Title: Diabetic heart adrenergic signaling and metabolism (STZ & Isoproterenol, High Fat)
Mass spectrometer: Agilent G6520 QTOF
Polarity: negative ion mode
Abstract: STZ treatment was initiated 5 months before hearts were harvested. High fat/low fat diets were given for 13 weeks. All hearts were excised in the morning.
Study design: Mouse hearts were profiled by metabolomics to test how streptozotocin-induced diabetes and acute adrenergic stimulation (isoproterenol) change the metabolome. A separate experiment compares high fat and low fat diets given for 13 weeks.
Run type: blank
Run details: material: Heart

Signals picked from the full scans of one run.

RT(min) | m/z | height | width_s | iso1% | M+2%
18.63 | 174.958 | 1.3e3 | 5 | - | -
18.63 | 263.007 | 1.1e3 | 57 | - | -
18.63 | 270.902 | 8.4e2 | 27 | - | -
18.65 | 435.279 | 1.2e3 | 6 | - | -
18.65 | 289.910 | 1.1e3 | 56 | - | -
18.67 | 275.219 | 9.1e2 | 18 | - | -
18.67 | 505.272 | 5.6e2 | 8 | - | -
18.68 | 958.224 | 6.6e2 | 9 | - | -
18.70 | 274.881 | 1.4e3 | 73 | - | -
18.70 | 163.840 | 1.1e3 | 13 | - | -
18.70 | 294.890 | 1.1e3 | 121 | - | -
18.72 | 325.022 | 1.1e3 | 29 | - | -
18.72 | 693.973 | 8.2e2 | 135 | - | -
18.72 | 330.915 | 7.0e2 | 15 | - | -
18.72 | 233.104 | 6.7e2 | 5 | - | -
18.72 | 216.915 | 6.0e2 | 11 | - | -
18.73 | 116.963 | 1.1e3 | 36 | - | -
18.75 | 365.988 | 1.2e3 | 9 | - | -
18.75 | 314.901 | 5.7e2 | 7 | - | -
18.77 | 259.922 | 8.1e2 | 32 | - | -
18.77 | 203.092 | 6.2e2 | 10 | - | -
18.77 | 515.283 | 6.1e2 | 19 | - | -
18.78 | 174.957 | 1.4e3 | 20 | - | -
18.78 | 205.071 | 1.3e3 | 14 | - | -
18.78 | 257.926 | 1.2e3 | 30 | - | -
18.78 | 235.922 | 6.7e2 | 8 | - | -
18.78 | 419.275 | 5.9e2 | 11 | - | -
18.80 | 450.313 | 8.5e2 | 29 | - | -
18.80 | 274.058 | 6.5e2 | 8 | - | -
18.80 | 261.124 | 6.4e2 | 20 | - | -
18.80 | 530.323 | 6.1e2 | 16 | - | -
18.82 | 435.284 | 1.1e3 | 20 | - | -
18.82 | 311.906 | 8.2e2 | 38 | - | -
18.82 | 982.265 | 6.2e2 | 10 | - | -
18.82 | 255.823 | 5.9e2 | 10 | - | -
18.82 | 188.937 | 5.5e2 | 7 | - | -
18.82 | 189.077 | 5.4e2 | 15 | - | -
18.83 | 503.279 | 1.3e3 | 36 | - | -
18.83 | 209.933 | 8.5e2 | 10 | - | -
18.83 | 174.054 | 6.5e2 | 6 | - | -
18.83 | 459.302 | 5.6e2 | 8 | - | -
18.85 | 364.237 | 6.5e2 | 48 | - | -
18.85 | 215.916 | 5.9e2 | 19 | - | -
18.88 | 160.843 | 9.2e2 | 32 | - | -
18.88 | 473.282 | 8.7e2 | 15 | - | -
18.88 | 176.045 | 8.0e2 | 50 | - | -
18.88 | 191.057 | 7.8e2 | 9 | - | -
18.90 | 289.910 | 9.4e2 | 13 | - | -
18.90 | 161.045 | 9.3e2 | 8 | - | -
18.90 | 504.303 | 7.8e2 | 27 | - | -
18.90 | 476.335 | 7.5e2 | 41 | - | -
18.90 | 248.976 | 5.8e2 | 9 | - | -
18.90 | 195.811 | 5.8e2 | 26 | - | -
18.90 | 490.300 | 5.6e2 | 8 | - | -
18.90 | 346.878 | 5.4e2 | 38 | - | -
18.91 | 423.275 | 8.9e2 | 65 | - | -
18.91 | 477.264 | 8.1e2 | 11 | - | -
18.91 | 335.903 | 6.7e2 | 47 | - | -
18.91 | 306.080 | 6.1e2 | 8 | - | -
18.93 | 297.822 | 1.1e3 | 67 | - | -
18.93 | 162.839 | 7.8e2 | 8 | - | -
18.93 | 219.847 | 7.4e2 | 13 | - | -
18.93 | 505.280 | 5.8e2 | 11 | - | -
18.95 | 352.857 | 6.7e2 | 19 | - | -
18.95 | 260.919 | 6.6e2 | 13 | - | -
18.95 | 257.821 | 6.3e2 | 16 | - | -
18.95 | 330.861 | 5.5e2 | 8 | - | -
18.96 | 463.271 | 1.3e3 | 18 | - | -
18.96 | 145.051 | 7.5e2 | 9 | - | -
18.96 | 177.039 | 6.3e2 | 13 | - | -
18.96 | 444.241 | 6.3e2 | 10 | - | -
18.96 | 958.230 | 6.2e2 | 8 | - | -
18.98 | 329.034 | 8.4e2 | 7 | - | -
18.98 | 138.939 | 6.7e2 | 14 | - | -
18.98 | 337.901 | 6.1e2 | 13 | - | -
18.98 | 215.913 | 6.1e2 | 12 | - | -
18.98 | 470.251 | 5.5e2 | 9 | - | -
19.00 | 116.960 | 8.3e2 | 5 | - | -
19.00 | 515.287 | 6.3e2 | 10 | - | -
19.00 | 314.909 | 6.3e2 | 10 | - | -
19.00 | 365.890 | 6.1e2 | 20 | - | -
19.00 | 248.973 | 5.9e2 | 11 | - | -
19.00 | 274.055 | 5.6e2 | 4 | - | -
19.01 | 299.821 | 7.8e2 | 25 | - | -
19.01 | 152.988 | 7.7e2 | 8 | - | -
19.01 | 459.310 | 5.7e2 | 18 | - | -
19.03 | 504.295 | 5.8e2 | 6 | - | -
19.05 | 1010.008 | 6.5e2 | 105 | - | -
19.06 | 991.951 | 5.9e2 | 25 | - | -
19.08 | 463.286 | 1.2e3 | 11 | - | -
19.08 | 501.278 | 6.2e2 | 11 | - | -
19.08 | 488.297 | 5.5e2 | 6 | - | -
19.10 | 160.859 | 8.1e2 | 7 | - | -
19.10 | 396.880 | 8.1e2 | 9 | - | -
19.10 | 268.918 | 6.6e2 | 5 | - | -
19.10 | 59.028 | 5.7e2 | 7 | - | -
19.11 | 275.236 | 8.0e2 | 8 | - | -
19.11 | 395.979 | 5.7e2 | 7 | - | -
19.13 | 255.249 | 1.4e3 | 8 | - | -
19.13 | 128.051 | 1.2e3 | 6 | - | -
